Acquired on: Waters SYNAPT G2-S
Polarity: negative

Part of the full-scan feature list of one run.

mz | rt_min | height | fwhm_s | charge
950.7237 | 11.88 | 8.0e2 | 16 | -
294.1823 | 11.88 | 7.4e2 | 39 | -
909.7197 | 11.88 | 7.2e2 | 44 | -
397.2266 | 11.88 | 6.8e2 | 20 | -
325.1847 | 11.92 | 3.6e3 | 188 | -
977.7660 | 11.92 | 3.5e3 | 113 | -
865.5037 | 11.92 | 2.2e3 | 126 | 1
949.7319 | 11.92 | 1.9e3 | 44 | -
979.7751 | 11.92 | 1.3e3 | 16 | -
925.7350 | 11.92 | 1.2e3 | 37 | -
845.7433 | 11.92 | 9.4e2 | 12 | -
131.0362 | 11.92 | 9.2e2 | 66 | -
853.5218 | 11.94 | 1.4e3 | 67 | 1
844.7435 | 11.94 | 9.1e2 | 30 | -
923.7058 | 11.97 | 9.9e2 | 16 | -
800.4941 | 12.00 | 7.8e2 | 56 | -
953.7501 | 12.03 | 1.2e3 | 34 | -
220.1473 | 12.03 | 9.2e2 | 19 | -
907.7010 | 12.03 | 6.7e2 | 31 | -
718.5745 | 12.06 | 1.6e3 | 98 | -
950.7373 | 12.06 | 1.2e3 | 44 | -
933.7223 | 12.06 | 7.2e2 | 53 | 1
989.7327 | 12.09 | 6.8e2 | 47 | -
765.5888 | 12.12 | 9.6e2 | 32 | -
953.5486 | 12.17 | 6.5e3 | 7 | -
171.0680 | 12.17 | 1.2e3 | 33 | -
953.7579 | 12.20 | 1.0e3 | 28 | -
172.0629 | 12.20 | 9.2e2 | 12 | -
121.0516 | 12.20 | 8.3e2 | 43 | -
145.0517 | 12.23 | 9.3e2 | 13 | -
669.4587 | 12.28 | 1.1e3 | 7 | -
969.7314 | 12.34 | 8.3e2 | 52 | -
818.5032 | 12.34 | 7.2e2 | 24 | -
742.5459 | 12.37 | 8.5e2 | 9 | -
213.0893 | 12.40 | 6.7e2 | 30 | -
949.7128 | 12.42 | 7.6e2 | 18 | -
265.1483 | 12.45 | 5.5e3 | 163 | -
293.1795 | 12.45 | 4.0e3 | 138 | -
925.7149 | 12.45 | 1.7e3 | 103 | -
909.7147 | 12.45 | 8.2e2 | 30 | -
